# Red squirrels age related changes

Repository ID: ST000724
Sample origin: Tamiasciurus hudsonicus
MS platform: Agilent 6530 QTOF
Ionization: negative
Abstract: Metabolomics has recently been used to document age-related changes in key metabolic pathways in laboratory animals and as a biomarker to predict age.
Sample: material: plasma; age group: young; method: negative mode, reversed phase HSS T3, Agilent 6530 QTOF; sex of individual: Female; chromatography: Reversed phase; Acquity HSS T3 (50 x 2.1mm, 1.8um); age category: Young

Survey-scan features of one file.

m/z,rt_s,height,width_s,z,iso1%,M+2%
393.102,110,6.5e3,7,-,-,-
413.131,110,5.5e3,8,1,23,-
202.075,110,2.0e3,3,-,-,-
615.095,110,7.0e3,13,1,29,37
327.030,111,5.3e3,35,-,-,-
88.988,111,2.3e3,7,-,-,-
318.062,112,2.4e3,9,-,-,-
847.199,112,1.0e4,5,1,41,11
550.165,112,9.7e3,4,1,27,7
282.084,112,7.4e3,9,1,16,-
818.246,112,6.8e3,3,1,42,13
586.142,112,5.9e3,5,1,29,42
625.120,112,4.3e3,9,1,29,-
655.103,112,4.2e3,8,-,-,-
292.140,112,3.1e3,15,-,-,-
841.195,112,2.6e3,5,1,38,-
840.226,112,2.5e3,4,-,-,-
619.107,112,1.8e3,6,1,32,-
571.131,113,9.9e3,5,1,35,44
803.235,113,9.2e3,4,1,43,11
357.100,113,5.9e3,14,1,15,-
205.035,113,5.2e3,4,1,12,-
367.030,113,2.9e3,2,-,-,-
182.045,114,6.6e3,5,-,-,-
326.035,114,2.3e3,22,-,-,-
429.912,114,2.1e3,12,-,-,-
427.915,114,2.0e3,12,-,-,-
209.070,114,1.8e3,5,-,-,-
415.146,114,1.6e3,4,-,-,-
677.086,114,2.6e3,16,-,-,-
397.032,114,1.6e3,16,-,-,-
197.056,115,4.0e3,6,-,-,-
257.819,116,4.7e3,33,-,-,-
195.810,116,2.4e3,19,-,-,-
259.817,116,1.7e3,6,-,-,-
255.822,117,4.6e3,33,-,-,-
197.807,117,3.2e3,14,-,-,-
225.060,117,3.3e3,18,-,-,-
157.012,117,3.1e3,19,-,-,-
199.804,117,1.6e3,14,-,-,-
319.066,118,1.7e3,6,-,-,-
164.945,118,2.8e3,15,-,-,-
146.982,119,1.9e3,15,-,-,-
217.032,120,1.9e3,19,-,-,-
328.046,122,2.7e3,5,-,-,-
277.085,122,2.0e3,6,-,-,-
160.061,122,1.7e3,4,-,-,-
283.069,123,2.2e3,6,-,-,-
165.036,123,2.1e3,13,-,-,-
334.094,123,1.9e3,6,-,-,-
306.102,124,2.5e3,6,-,-,-
225.059,124,3.5e3,30,-,-,-
274.002,126,1.1e4,6,1,13,-
162.838,126,9.7e3,35,-,-,-
164.835,126,3.4e3,35,-,-,-
203.055,127,4.7e3,4,-,-,-
131.034,128,7.1e3,4,-,-,-
251.078,128,4.6e3,5,-,-,-
197.025,128,1.7e3,28,-,-,-
145.050,129,8.8e3,4,1,10,-
141.018,129,3.6e3,6,-,-,-
87.009,129,1.7e3,3,-,-,-
237.043,131,7.3e3,10,1,13,-
245.112,131,2.7e3,8,-,-,-
177.023,131,2.1e3,6,-,-,-
129.018,131,3.0e3,4,-,-,-
147.065,132,5.4e3,10,1,6,-
85.030,132,1.6e3,4,-,-,-
71.051,132,1.9e3,13,-,-,-
210.039,133,1.9e3,5,-,-,-
200.011,133,1.7e3,5,-,-,-
313.057,133,3.5e3,21,-,-,-
133.050,133,2.1e3,14,-,-,-
190.050,134,5.7e3,9,-,-,-
235.028,134,4.3e3,8,-,-,-
275.064,134,3.6e3,10,-,-,-
172.998,135,3.8e3,15,-,-,-
293.085,136,4.2e3,6,1,16,-
295.098,136,1.6e3,4,-,-,-
253.067,137,2.4e3,12,-,-,-
183.027,137,7.1e3,15,-,-,-
185.043,138,2.1e3,10,-,-,-
320.105,138,1.8e3,5,-,-,-
116.044,139,7.1e3,14,-,-,-
365.135,139,2.2e3,8,-,-,-
207.052,140,2.8e3,5,-,-,-
222.044,141,3.6e3,10,-,-,-
283.068,142,3.5e3,5,-,-,-
164.944,144,1.8e3,15,-,-,-
174.955,145,3.2e3,35,-,-,-
277.085,146,2.6e3,5,-,-,-
315.072,146,1.7e3,7,1,28,-
178.977,146,1.6e3,36,-,-,-
309.109,147,3.9e3,6,-,-,-
175.019,147,1.9e3,6,-,-,-
301.056,148,5.1e3,4,-,-,-
232.977,148,5.1e3,19,-,-,-
171.065,149,8.0e3,6,1,12,-
289.944,149,2.5e3,3,-,-,-
175.057,149,2.3e3,14,-,-,-
